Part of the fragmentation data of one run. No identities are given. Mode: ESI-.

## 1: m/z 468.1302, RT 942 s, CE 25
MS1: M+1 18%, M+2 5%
202.0321 (22), 202.0445 (44), 202.0500 (83), 202.0788 (999), 202.1009 (94), 202.1074 (37), 202.1144 (15), 202.1191 (16), 255.1508 (118), 291.0177 (17), 299.1407 (20), 343.1300 (41), 376.1200 (89), 378.1354 (58), 394.1305 (83), 412.1414 (16), 421.2605 (53), 422.1251 (47), 422.2641 (41), 423.2761 (53), 424.2238 (19), 440.1367 (42)

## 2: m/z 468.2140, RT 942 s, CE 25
124.0769 (13), 202.0435 (65), 202.0788 (999), 202.1012 (112), 202.1074 (51), 202.1196 (17), 202.1261 (13), 255.1506 (106), 256.1518 (13), 299.1416 (21), 309.0279 (17), 343.1304 (37), 376.1199 (17), 394.1292 (31), 395.1308 (17), 412.1426 (15), 423.2756 (27)

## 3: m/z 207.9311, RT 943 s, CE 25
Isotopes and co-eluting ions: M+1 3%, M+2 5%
54.0181 (11), 73.9456 (14), 86.0689 (16), 92.0422 (13), 101.9407 (53), 117.9355 (21), 145.9306 (40), 150.9362 (23), 150.9423 (20), 162.9830 (20), 202.0443 (50), 202.0788 (999), 202.1013 (97), 202.1142 (16), 202.1194 (21)

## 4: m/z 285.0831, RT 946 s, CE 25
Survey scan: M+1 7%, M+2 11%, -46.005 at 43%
94.0983 (12), 150.9353 (20), 150.9416 (19), 151.9234 (15), 201.0710 (23), 202.0788 (999), 202.1011 (108), 202.8877 (17), 221.0672 (46), 239.0777 (46)

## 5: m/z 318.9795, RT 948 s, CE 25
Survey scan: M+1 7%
60.0867 (11), 118.9923 (389), 168.9893 (999), 169.9930 (15), 201.0713 (18), 202.0443 (37), 202.0498 (35), 202.0788 (880), 202.1010 (88), 202.1075 (52), 202.1147 (16), 202.1197 (34), 202.1320 (14), 202.8893 (19), 318.9797 (773)

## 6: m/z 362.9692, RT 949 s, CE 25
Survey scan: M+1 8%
118.9923 (84), 157.0269 (11), 168.9893 (241), 169.9925 (11), 202.0450 (38), 202.0497 (68), 202.0788 (999), 202.1011 (99), 202.1146 (25), 202.8885 (12), 318.9800 (237), 319.9838 (16)

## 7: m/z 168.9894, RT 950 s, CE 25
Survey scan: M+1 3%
65.1629 (28), 107.7769 (28), 127.3586 (26), 130.2878 (28), 145.7501 (29), 168.9893 (999)

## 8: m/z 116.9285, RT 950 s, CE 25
71.0498 (31), 73.0291 (157), 76.9328 (9), 99.9255 (472), 116.9282 (999)

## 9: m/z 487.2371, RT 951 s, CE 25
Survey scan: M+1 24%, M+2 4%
96.9599 (14), 123.0543 (13), 137.1417 (10), 202.0788 (999), 202.1011 (99), 202.1136 (28), 202.8889 (34)

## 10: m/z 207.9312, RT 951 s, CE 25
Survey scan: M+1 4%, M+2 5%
101.9406 (50), 115.8749 (11), 117.9355 (28), 145.9306 (33), 179.9366 (16), 202.0505 (80), 202.0788 (999), 202.1012 (119), 202.1075 (30), 202.1135 (33)

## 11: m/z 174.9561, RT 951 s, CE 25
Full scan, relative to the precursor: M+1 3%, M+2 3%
54.8963 (119), 86.0109 (108), 95.0229 (101), 107.1420 (129), 118.9660 (392), 146.9610 (999), 150.9367 (152), 174.9558 (167)

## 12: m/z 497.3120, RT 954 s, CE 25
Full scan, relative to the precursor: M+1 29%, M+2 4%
201.0717 (13), 202.0444 (45), 202.0503 (79), 202.0788 (999), 202.1010 (96), 202.1075 (40), 202.1145 (14), 202.1186 (15), 202.8885 (25), 451.3073 (36), 497.3134 (60)

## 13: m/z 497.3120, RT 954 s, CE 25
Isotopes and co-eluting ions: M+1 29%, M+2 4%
150.9376 (14), 178.0958 (10), 202.0443 (51), 202.0499 (58), 202.0788 (999), 202.1012 (100), 202.1074 (50), 202.1145 (14), 202.1189 (14), 202.8859 (14), 451.3090 (16), 452.3129 (11), 497.3138 (40)

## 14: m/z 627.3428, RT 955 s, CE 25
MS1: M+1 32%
201.0712 (14), 201.9800 (13), 202.0500 (78), 202.0788 (999), 202.1012 (106), 202.1138 (32), 202.8874 (21), 461.1599 (11), 547.3895 (23), 627.3451 (174)

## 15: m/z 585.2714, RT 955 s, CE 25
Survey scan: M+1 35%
120.0816 (11), 123.9284 (10), 150.9348 (13), 150.9411 (13), 202.0788 (999), 202.1012 (100), 202.1140 (35), 243.1515 (17), 253.1348 (43), 259.1070 (10), 285.1248 (43), 497.2935 (12), 541.2834 (84), 542.2870 (19), 585.2736 (28)

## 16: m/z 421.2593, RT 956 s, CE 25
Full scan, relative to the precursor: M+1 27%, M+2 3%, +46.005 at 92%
154.8757 (10), 201.0704 (15), 202.0389 (24), 202.0431 (30), 202.0788 (999), 202.1013 (90), 202.1074 (46), 202.8875 (27), 377.2711 (18), 421.2602 (318)

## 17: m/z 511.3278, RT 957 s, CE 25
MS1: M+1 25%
131.1035 (11), 201.0705 (16), 202.0499 (87), 202.0788 (999), 202.1012 (92), 202.1142 (37), 202.8882 (29), 465.3233 (134), 466.3261 (23), 480.7559 (11), 511.3296 (12)

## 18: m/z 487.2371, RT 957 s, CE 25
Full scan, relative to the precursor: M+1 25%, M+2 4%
96.9601 (15), 202.0499 (68), 202.0788 (999), 202.1010 (112), 202.1074 (43), 202.1142 (51), 202.1263 (18), 202.8875 (29), 487.2379 (557)

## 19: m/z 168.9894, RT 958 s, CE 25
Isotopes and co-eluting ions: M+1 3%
62.8852 (21), 64.9110 (25), 95.0849 (24), 126.0067 (32), 141.0573 (28), 142.0294 (22), 168.9893 (999)

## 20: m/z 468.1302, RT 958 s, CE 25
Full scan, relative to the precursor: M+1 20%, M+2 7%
150.9390 (16), 150.9632 (14), 202.0444 (37), 202.0501 (87), 202.0788 (999), 202.1009 (97), 202.1075 (32), 202.1141 (15), 202.1190 (15), 202.1261 (14), 202.8861 (16), 291.0178 (23), 376.1198 (59), 377.1248 (13), 378.1358 (40), 394.1301 (64), 395.1320 (17), 421.2603 (58), 422.1235 (14), 422.2641 (35), 440.1358 (11)

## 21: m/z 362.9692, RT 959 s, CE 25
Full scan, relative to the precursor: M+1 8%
118.9923 (136), 168.9893 (382), 179.0646 (11), 200.9645 (11), 201.0703 (17), 202.0497 (50), 202.0788 (999), 202.1009 (94), 202.1074 (60), 202.1140 (24), 202.8870 (28), 272.1191 (10), 318.9797 (422), 319.9830 (24), 326.4001 (11), 353.0895 (11)

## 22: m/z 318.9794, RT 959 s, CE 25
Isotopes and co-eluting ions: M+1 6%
118.9923 (403), 150.9385 (22), 168.9893 (999), 169.9922 (12), 201.0709 (14), 201.9629 (14), 202.0788 (887), 202.1010 (111), 202.1073 (36), 202.1140 (29), 202.8858 (19), 287.6997 (10), 318.9798 (758)

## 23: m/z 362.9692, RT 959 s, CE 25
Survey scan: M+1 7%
75.8778 (12), 118.9922 (94), 168.9893 (306), 201.0706 (13), 202.0500 (77), 202.0788 (999), 202.1011 (93), 202.1139 (29), 202.8894 (16), 221.2023 (11), 318.9801 (275), 319.9829 (29)

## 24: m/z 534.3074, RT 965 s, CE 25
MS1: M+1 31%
111.8761 (11), 128.0350 (15), 201.0712 (15), 202.0502 (73), 202.0788 (999), 202.1010 (94), 202.1075 (38), 202.1130 (13), 202.8862 (14), 356.2383 (10), 405.2648 (23), 534.3094 (187)

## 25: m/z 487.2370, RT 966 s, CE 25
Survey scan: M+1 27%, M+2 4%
79.9034 (13), 96.9599 (22), 201.0713 (14), 202.0432 (37), 202.0788 (999), 202.1011 (115), 202.1075 (59), 202.8885 (37), 487.2379 (894)

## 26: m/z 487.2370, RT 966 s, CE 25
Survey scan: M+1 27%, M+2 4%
83.0392 (10), 96.9598 (26), 150.9392 (19), 201.0716 (23), 202.0788 (999), 202.1012 (111), 202.1074 (41), 202.2016 (11), 202.8884 (43), 232.1475 (10), 430.3921 (11), 487.2386 (268)

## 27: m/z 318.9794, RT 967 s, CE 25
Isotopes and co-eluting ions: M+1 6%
118.9923 (372), 168.9893 (999), 169.9928 (19), 202.0450 (21), 202.0498 (51), 202.0788 (750), 202.1009 (77), 202.1074 (40), 202.1141 (20), 318.9797 (815)

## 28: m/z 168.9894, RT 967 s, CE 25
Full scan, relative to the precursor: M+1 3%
53.0902 (31), 63.1007 (28), 64.7146 (31), 72.5721 (29), 86.9900 (32), 105.8272 (36), 164.2665 (36), 168.9893 (999)

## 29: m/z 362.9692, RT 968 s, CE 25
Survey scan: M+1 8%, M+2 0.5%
103.9278 (11), 118.9923 (157), 168.9893 (429), 169.9928 (17), 202.0788 (999), 202.1010 (114), 202.1075 (52), 202.1264 (16), 202.8886 (31), 318.9797 (405), 319.9835 (22)

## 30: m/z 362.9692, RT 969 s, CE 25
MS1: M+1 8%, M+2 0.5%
118.9923 (88), 124.0777 (11), 150.9350 (14), 150.9428 (18), 168.9893 (280), 202.0788 (999), 202.1013 (102), 202.1074 (50), 202.8884 (25), 314.8652 (12), 318.9799 (222), 319.9850 (15)

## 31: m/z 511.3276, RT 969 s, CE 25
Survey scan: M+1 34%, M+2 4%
149.0057 (10), 150.9395 (22), 177.7811 (10), 197.8797 (12), 201.0706 (11), 202.0444 (50), 202.0500 (72), 202.0788 (999), 202.1012 (108), 202.1074 (41), 202.1194 (18), 202.8880 (48), 203.7851 (10), 206.0708 (12), 352.0674 (11), 465.3238 (26), 511.3289 (65)

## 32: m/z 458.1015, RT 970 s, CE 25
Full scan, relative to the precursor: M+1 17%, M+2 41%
201.0711 (21), 202.0448 (35), 202.0497 (74), 202.0788 (999), 202.1013 (108), 202.1073 (41), 202.1140 (19), 202.8875 (55), 326.9946 (65), 397.0730 (22), 412.0967 (142), 413.0984 (34)

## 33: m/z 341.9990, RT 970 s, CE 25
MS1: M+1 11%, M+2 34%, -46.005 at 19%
119.8500 (11), 119.9112 (11), 130.0921 (10), 150.9157 (12), 150.9242 (15), 150.9403 (19), 150.9561 (11), 151.1499 (11), 201.0705 (17), 202.0505 (60), 202.0788 (999), 202.1012 (98), 202.1075 (50), 202.1199 (22), 202.1327 (14), 202.1521 (11), 202.8827 (18), 202.8916 (15), 252.0046 (105), 295.9945 (50), 314.0052 (15)

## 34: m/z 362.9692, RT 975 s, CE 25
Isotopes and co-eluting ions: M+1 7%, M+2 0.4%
112.9744 (10), 118.9923 (100), 130.8977 (11), 138.1784 (11), 168.9893 (293), 169.9921 (13), 201.9744 (17), 202.0434 (65), 202.0788 (999), 202.1012 (109), 202.1074 (43), 202.1199 (16), 202.8885 (25), 210.8272 (12), 282.1945 (12), 318.9799 (289), 319.9836 (32), 326.8429 (13)

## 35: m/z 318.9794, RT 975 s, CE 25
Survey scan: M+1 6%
118.9923 (311), 147.9229 (11), 148.8942 (10), 150.9377 (18), 150.9660 (11), 158.8054 (10), 168.9893 (740), 169.9927 (25), 201.0705 (19), 201.9748 (18), 202.0788 (999), 202.1011 (114), 202.1075 (60), 202.8864 (34), 258.0935 (12), 277.7080 (12), 318.9797 (542)

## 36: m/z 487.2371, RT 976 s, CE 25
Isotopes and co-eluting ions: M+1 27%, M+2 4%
96.9598 (23), 201.0713 (23), 202.0447 (37), 202.0497 (80), 202.0788 (999), 202.1013 (100), 202.1144 (26), 213.1930 (10), 334.9855 (13)

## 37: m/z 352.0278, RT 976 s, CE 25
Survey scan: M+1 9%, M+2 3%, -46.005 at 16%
102.9483 (16), 103.9199 (16), 146.9386 (29), 150.9161 (22), 150.9339 (12), 150.9417 (20), 164.9313 (52), 201.0708 (14), 202.0437 (66), 202.0788 (999), 202.1012 (94), 202.1075 (50), 202.1200 (21), 202.8882 (27), 218.0431 (144), 218.8685 (13), 219.0453 (14), 234.0381 (52), 262.0330 (42), 293.1042 (12), 306.0228 (84), 324.0336 (86)

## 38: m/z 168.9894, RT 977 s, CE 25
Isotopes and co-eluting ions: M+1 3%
117.0984 (22), 117.9566 (23), 129.9837 (27), 168.9893 (999)

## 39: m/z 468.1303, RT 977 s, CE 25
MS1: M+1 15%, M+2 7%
146.1266 (10), 202.0434 (63), 202.0788 (999), 202.1012 (108), 202.1078 (56), 202.1264 (18), 202.8873 (32), 232.2233 (12), 291.0169 (12), 292.7436 (11), 295.2965 (11), 306.0232 (16), 309.0276 (21), 376.1192 (37), 378.1361 (22), 394.1301 (96), 395.1337 (20)

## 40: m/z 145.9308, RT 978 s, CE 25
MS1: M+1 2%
51.9363 (309), 56.0352 (306), 83.0499 (711), 100.9333 (523), 100.9464 (374), 101.0605 (999), 116.0504 (351)

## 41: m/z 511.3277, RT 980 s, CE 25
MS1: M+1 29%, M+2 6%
138.8533 (10), 201.0703 (15), 202.0499 (79), 202.0788 (999), 202.1011 (96), 202.1142 (34), 202.8868 (30), 215.7564 (11)

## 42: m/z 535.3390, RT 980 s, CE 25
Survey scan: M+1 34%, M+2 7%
145.0618 (11), 201.0714 (15), 202.0434 (61), 202.0788 (999), 202.1011 (108), 202.1075 (43), 202.1200 (14), 202.1327 (12), 202.8878 (16), 535.3405 (244)

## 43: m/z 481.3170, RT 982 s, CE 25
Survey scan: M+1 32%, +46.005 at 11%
150.9361 (15), 150.9421 (14), 201.0716 (15), 202.0369 (27), 202.0501 (71), 202.0788 (999), 202.1012 (93), 202.1076 (34), 202.1141 (35), 202.8890 (12), 226.7378 (11), 328.7270 (10), 481.3179 (38)

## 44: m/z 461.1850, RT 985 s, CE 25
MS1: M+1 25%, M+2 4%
148.9984 (11), 201.0713 (14), 202.0436 (59), 202.0788 (999), 202.1012 (106), 202.1075 (50), 202.1263 (15), 202.8891 (12), 328.9910 (11), 384.0085 (11), 414.0937 (24), 415.0949 (12), 461.1863 (276)

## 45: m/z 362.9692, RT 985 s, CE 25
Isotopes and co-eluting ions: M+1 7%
118.9924 (184), 143.9064 (11), 168.9893 (502), 169.9929 (12), 201.0711 (27), 202.0386 (33), 202.0788 (999), 202.1010 (114), 202.1075 (44), 202.1137 (36), 202.1957 (12), 280.1997 (13), 318.9576 (14), 318.9798 (608), 319.9830 (26), 322.8738 (14)

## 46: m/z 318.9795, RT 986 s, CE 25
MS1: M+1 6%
118.9924 (390), 168.9893 (999), 169.9927 (18), 202.0788 (744), 202.1009 (84), 202.1075 (44), 202.1203 (13), 318.9797 (890)

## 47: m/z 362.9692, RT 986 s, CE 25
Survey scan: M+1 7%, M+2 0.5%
69.0472 (11), 73.0358 (11), 105.9687 (10), 111.9991 (10), 118.9923 (107), 168.9893 (348), 169.9928 (13), 201.0711 (21), 202.0383 (24), 202.0434 (40), 202.0788 (999), 202.1012 (107), 202.1075 (67), 202.8884 (17), 277.1952 (10), 288.8202 (11), 318.9798 (323), 319.9829 (35)

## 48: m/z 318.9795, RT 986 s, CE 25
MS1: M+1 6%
87.8880 (11), 108.1243 (11), 118.9923 (371), 119.9962 (12), 150.9387 (13), 168.9893 (873), 169.9930 (44), 183.8762 (12), 202.0497 (64), 202.0788 (999), 202.1010 (110), 202.1074 (47), 202.1145 (35), 202.8884 (21), 318.9797 (599)

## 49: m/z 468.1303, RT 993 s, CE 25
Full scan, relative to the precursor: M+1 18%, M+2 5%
164.0353 (11), 201.0706 (12), 202.0438 (18), 202.0500 (91), 202.0788 (999), 202.1013 (104), 202.1137 (26), 202.8871 (23), 309.0282 (34), 310.0305 (12), 324.0343 (21), 374.4412 (11), 376.1198 (85), 377.1249 (16), 378.1354 (66), 394.1304 (215), 395.1326 (36), 410.1247 (11), 412.1405 (41), 422.1241 (18), 440.1363 (145), 441.1386 (33)

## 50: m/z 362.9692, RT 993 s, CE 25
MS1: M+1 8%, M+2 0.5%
118.9924 (124), 148.1624 (11), 168.9893 (369), 201.0702 (19), 202.0788 (999), 202.1012 (118), 202.1074 (53), 202.1137 (34), 202.8880 (44), 226.1173 (11), 318.9797 (402), 319.9830 (33)

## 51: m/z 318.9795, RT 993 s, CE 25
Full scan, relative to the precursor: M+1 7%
118.9924 (350), 168.9894 (837), 169.9927 (53), 173.9585 (10), 201.0709 (17), 202.0504 (62), 202.0788 (999), 202.1013 (88), 202.1073 (50), 202.8902 (34), 266.2823 (11), 310.9769 (11), 318.9796 (626)

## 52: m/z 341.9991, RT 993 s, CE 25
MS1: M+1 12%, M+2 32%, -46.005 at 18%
150.9331 (14), 150.9407 (19), 155.9926 (12), 158.0191 (11), 202.0499 (76), 202.0788 (999), 202.1012 (97), 202.1140 (42), 252.0043 (86), 295.9942 (44)

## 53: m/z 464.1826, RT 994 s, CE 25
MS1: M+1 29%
85.0454 (10), 119.1453 (10), 192.9465 (10), 201.0706 (15), 202.0501 (96), 202.0788 (999), 202.1010 (90), 202.1075 (30), 202.1137 (36), 202.8882 (16), 253.1349 (29), 348.1717 (15), 374.4146 (11), 376.2031 (26), 420.1937 (92), 421.1977 (19), 445.0559 (11), 464.1837 (64)

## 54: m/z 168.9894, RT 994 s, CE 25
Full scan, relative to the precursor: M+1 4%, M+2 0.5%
56.6705 (28), 65.5822 (25), 69.2720 (28), 76.4412 (26), 105.4807 (29), 126.6547 (29), 168.9894 (999)

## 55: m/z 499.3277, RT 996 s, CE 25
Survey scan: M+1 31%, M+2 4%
172.8362 (10), 202.0432 (58), 202.0788 (999), 202.1011 (93), 202.1079 (51), 202.8882 (23), 244.2314 (12), 286.3189 (11)

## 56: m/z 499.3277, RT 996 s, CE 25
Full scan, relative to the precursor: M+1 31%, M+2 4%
150.9349 (16), 201.0704 (11), 202.0320 (23), 202.0788 (999), 202.1010 (95), 202.1077 (49), 202.8882 (32), 453.3236 (16), 499.3290 (104)

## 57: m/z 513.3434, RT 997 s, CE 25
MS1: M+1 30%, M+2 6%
77.9978 (10), 182.9909 (10), 201.9560 (13), 202.0788 (999), 202.1010 (91), 202.1075 (57), 202.1323 (12), 202.8880 (13), 231.1394 (11), 426.8285 (10), 467.3376 (309), 468.3419 (60), 497.8053 (10), 513.3428 (61)

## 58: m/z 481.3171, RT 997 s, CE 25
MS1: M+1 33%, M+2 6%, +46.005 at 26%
73.0291 (27), 150.9365 (12), 201.0715 (18), 202.0499 (68), 202.0788 (999), 202.1012 (84), 202.1138 (27), 202.2014 (12), 202.8884 (14), 363.2525 (12), 481.3180 (144)

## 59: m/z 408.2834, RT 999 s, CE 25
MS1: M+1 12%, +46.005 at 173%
201.9568 (11), 202.0788 (999), 202.1010 (95), 202.1075 (42), 202.1136 (30), 202.8868 (22), 238.9555 (10), 397.1378 (11), 408.2836 (212)

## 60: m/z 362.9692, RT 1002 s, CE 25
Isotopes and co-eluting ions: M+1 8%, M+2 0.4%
65.9990 (11), 118.0970 (10), 118.9923 (177), 125.1311 (11), 168.9893 (532), 169.9930 (13), 201.0708 (17), 202.0448 (30), 202.0498 (70), 202.0788 (999), 202.1010 (110), 202.1074 (37), 202.1145 (35), 202.8878 (33), 273.9734 (14), 318.9798 (561), 319.9825 (28)

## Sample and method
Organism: Homo sapiens
Mass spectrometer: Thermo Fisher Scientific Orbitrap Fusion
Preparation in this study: Milk and stool extracted with ice-cold methanol (stool in methanol:water 1:1, bead-beaten), diluted 1:10; reversed-phase Luna C18 LC, Orbitrap Fusion, positive and negative mode, 120,000 resolution.
Extract: methanol
Clinical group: maternal vitamin D sufficient (25-D >45 ng/mL)
Material: infant stool
Run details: sample source: Infant Stool MS Ionization; vitamin d status: High
Title: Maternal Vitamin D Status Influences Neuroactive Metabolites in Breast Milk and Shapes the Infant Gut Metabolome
